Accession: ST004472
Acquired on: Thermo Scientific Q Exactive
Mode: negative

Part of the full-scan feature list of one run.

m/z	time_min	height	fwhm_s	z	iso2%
169.098	2.85	8.6e5	5	1	-
433.316	2.85	5.9e5	5	1	-
142.087	2.85	5.0e5	5	1	-
445.199	2.86	5.6e5	5	1	-
190.051	2.87	7.6e5	5	-	-
174.056	2.87	7.1e5	5	1	-
165.041	2.90	7.2e6	6	1	7
225.062	2.90	4.1e6	6	1	7
149.009	2.90	9.3e5	5	-	-
135.045	2.90	7.8e5	11	1	-
166.040	2.90	7.8e5	5	1	4
144.045	2.94	2.6e6	6	1	-
121.029	2.96	3.8e6	13	1	-
463.327	2.98	5.5e5	6	1	3
146.025	2.99	9.1e5	6	1	-
101.061	3.08	6.7e5	8	1	-
766.539	3.09	5.4e5	5	1	12
174.056	3.10	5.8e5	5	1	-
73.029	3.15	1.6e6	12	1	-
75.008	3.15	7.9e5	31	-	-
159.056	3.15	7.4e5	4	1	-
154.947	3.21	6.3e5	23	-	-
235.953	3.22	5.2e5	25	-	-
172.958	3.23	1.3e6	23	-	-
141.017	3.23	8.1e5	17	1	-
85.999	3.32	2.5e6	21	-	-
114.936	3.33	8.2e5	24	-	-
254.882	3.33	5.8e5	19	-	-
252.884	3.33	5.7e5	19	-	-
78.919	3.34	2.8e6	28	-	-
163.040	3.40	5.2e5	22	-	-
158.124	3.43	6.0e5	8	-	-
158.124	3.53	7.5e5	7	-	-
129.056	3.55	3.4e6	22	1	-
155.061	3.55	7.0e5	32	1	-
158.125	3.56	6.2e5	4	1	-
130.066	3.58	1.5e6	28	1	-
144.045	3.59	1.3e7	29	-	-
281.248	3.60	6.2e5	19	1	-
158.061	3.61	6.3e7	28	1	1
145.049	3.62	1.2e6	28	-	-
283.264	3.63	4.6e6	17	1	1
279.233	3.63	5.6e5	17	-	-
157.998	3.65	6.9e5	9	1	-
157.997	3.68	7.8e5	4	-	-
255.233	3.71	1.1e7	19	1	1
158.125	3.73	5.1e5	3	-	-
293.176	3.82	3.8e6	39	-	-
294.179	3.85	6.6e5	39	-	-
213.051	3.89	1.1e6	28	1	-
227.201	4.04	1.0e6	20	1	-
365.117	4.09	3.6e6	18	1	1
428.113	4.09	6.4e5	11	1	4
162.056	4.12	5.3e5	16	1	-
199.170	4.14	1.3e6	14	1	-
160.040	4.19	1.3e6	19	1	-
167.061	4.19	5.2e5	10	1	-
186.103	4.21	6.5e5	220	1	-
101.024	4.24	3.3e6	18	1	-
169.098	4.24	2.3e6	8	1	-
667.190	4.24	1.9e6	7	1	-
171.139	4.24	1.5e6	8	1	-
396.087	4.24	1.4e6	7	1	-
163.076	4.24	6.3e5	7	1	-
83.025	4.24	6.3e5	38	-	-
333.091	4.26	3.1e7	7	1	5
192.049	4.26	1.8e7	7	1	4
190.051	4.26	1.2e7	7	1	-
174.056	4.26	1.1e7	7	1	-
157.123	4.26	9.5e6	7	1	-
218.046	4.26	5.9e6	7	1	-
289.102	4.26	4.9e6	7	1	4
130.066	4.26	3.1e6	7	1	-
135.045	4.26	2.8e6	8	1	1
369.068	4.26	2.5e6	6	1	37
142.087	4.26	1.8e6	8	1	-
87.009	4.26	1.6e6	10	1	-
136.040	4.26	7.1e5	9	1	-
552.144	4.26	6.5e5	6	-	-
254.022	4.26	6.3e5	7	-	-
115.040	4.26	5.8e5	17	1	67
401.094	4.26	5.8e5	6	1	37
149.061	4.26	5.0e5	7	-	-
121.029	4.28	7.2e6	9	1	-
143.108	4.28	2.7e6	7	1	-
146.061	4.28	1.7e6	7	1	-
217.062	4.28	7.0e5	7	1	-
295.228	4.28	6.0e5	7	1	-
229.044	4.28	4.9e5	6	-	-
172.040	4.31	2.7e6	7	1	-
171.056	4.31	1.1e6	16	1	-
129.092	4.31	1.1e6	7	1	-
116.050	4.31	7.3e5	9	1	-
188.035	4.31	5.7e5	6	-	-
241.073	4.33	7.2e6	6	1	-
115.076	4.33	1.8e6	6	1	-
219.077	4.33	1.5e6	6	-	-
182.046	4.33	1.4e6	6	1	16
152.035	4.33	1.3e6	6	-	-
145.041	4.33	1.2e6	7	1	-
101.061	4.33	1.2e6	10	1	-
766.539	4.33	1.1e6	7	1	-
171.102	4.33	1.0e6	6	1	-
148.040	4.33	7.5e5	27	-	-
265.075	4.33	6.7e5	7	1	-
164.035	4.33	6.1e5	6	1	-
95.025	4.35	8.9e6	6	1	-
247.120	4.35	5.4e5	6	-	-
87.045	4.35	5.1e5	118	-	-
114.936	4.38	7.1e5	99	-	-
216.078	4.57	5.7e5	50	-	-
94.980	4.60	6.4e6	59	-	-
121.041	4.60	3.7e6	9	1	-
119.017	4.60	2.3e6	57	-	-
76.970	4.60	8.2e5	57	-	-
172.958	4.70	8.0e5	47	-	-
73.029	4.75	9.3e5	153	-	-
172.088	4.75	5.8e5	50	1	-
155.002	4.80	1.6e6	106	-	-
179.038	4.89	5.1e5	92	-	-
141.017	4.99	4.9e5	81	-	-
135.045	5.07	7.0e5	29	-	-
208.934	5.19	7.7e5	21	-	-
135.045	5.19	7.1e5	66	-	-
158.046	5.26	1.1e6	15	1	-
345.087	5.26	6.3e5	50	1	-
134.895	5.39	4.8e5	22	-	-
150.056	6.69	6.1e6	37	1	-
138.056	6.69	1.0e6	40	1	-
168.066	6.72	2.0e7	37	1	-
204.043	6.72	4.8e6	39	1	33
293.176	6.72	2.8e6	39	1	-
122.061	6.72	6.6e5	39	1	-
166.051	6.74	1.6e6	40	1	-
329.153	6.74	7.0e5	40	1	33
183.060	6.83	1.1e6	46	-	-
243.082	6.83	5.2e5	69	-	-
136.052	6.88	8.5e5	47	-	-
118.041	6.91	9.0e5	44	-	-
90.019	6.91	5.9e5	49	-	-
154.062	6.91	4.9e5	47	-	-
885.550	7.14	5.4e5	6	1	-
123.902	7.17	2.2e6	26	-	-
125.899	7.17	5.4e5	37	-	-
365.118	7.19	4.7e6	10	1	3
125.900	7.19	8.4e5	27	-	-
345.088	7.19	6.2e5	7	1	-
192.067	7.19	6.1e5	6	-	-
132.868	7.21	8.4e5	14	-	-
201.055	7.21	7.8e5	13	1	33
172.098	7.31	5.6e5	10	-	-
497.659	7.40	5.2e5	30	1	-
248.979	7.43	1.8e6	33	-	-
462.990	7.43	1.2e6	30	-	-
108.920	7.43	1.1e6	30	-	-
409.986	7.43	9.7e5	28	-	-
382.486	7.43	6.5e5	30	-	-
358.980	7.45	6.0e5	30	-	-
356.983	7.47	1.7e6	30	-	-
195.976	7.50	7.9e6	34	-	-
197.973	7.50	4.1e6	34	-	-
328.484	7.50	1.7e6	33	-	-
140.976	7.52	9.7e6	33	-	-
70.946	7.52	6.6e6	33	-	-
72.943	7.52	5.1e6	33	-	-
199.970	7.52	9.1e5	34	-	-
91.967	7.52	6.4e5	31	-	-
250.976	7.55	1.1e6	33	-	-
353.988	7.55	5.6e5	30	-	-
329.483	7.57	2.0e6	30	-	-
123.949	7.57	1.8e6	30	-	-
354.986	7.57	1.5e6	30	-	-
327.486	7.57	9.2e5	30	-	-
331.480	7.57	9.1e5	33	-	-
299.986	7.57	8.4e5	30	-	-
464.986	7.57	8.1e5	30	1	31
498.991	7.57	6.4e5	28	-	-
305.977	7.57	6.3e5	31	-	-
383.485	7.57	6.3e5	28	-	-
461.991	7.57	5.0e5	30	-	-
142.973	7.59	9.5e6	33	-	-
193.979	7.59	6.2e6	36	-	-
87.973	7.59	5.9e6	30	-	-
89.970	7.59	4.0e6	30	-	-
144.970	7.59	3.1e6	33	-	-
301.983	7.59	1.9e6	31	-	-
125.946	7.59	1.8e6	30	-	-
330.481	7.59	1.7e6	31	-	-
303.980	7.59	1.7e6	30	-	-
355.985	7.59	1.6e6	30	-	-
106.923	7.59	1.1e6	30	-	-
246.982	7.59	1.1e6	33	-	-
74.940	7.59	9.3e5	33	-	-
357.982	7.59	9.3e5	30	-	-
460.993	7.59	6.9e5	30	-	-
127.943	7.59	6.8e5	30	-	-
407.989	7.59	6.5e5	30	-	-
463.988	7.59	6.3e5	30	-	-
498.325	7.59	6.0e5	28	-	-
499.656	7.59	5.8e5	30	-	-
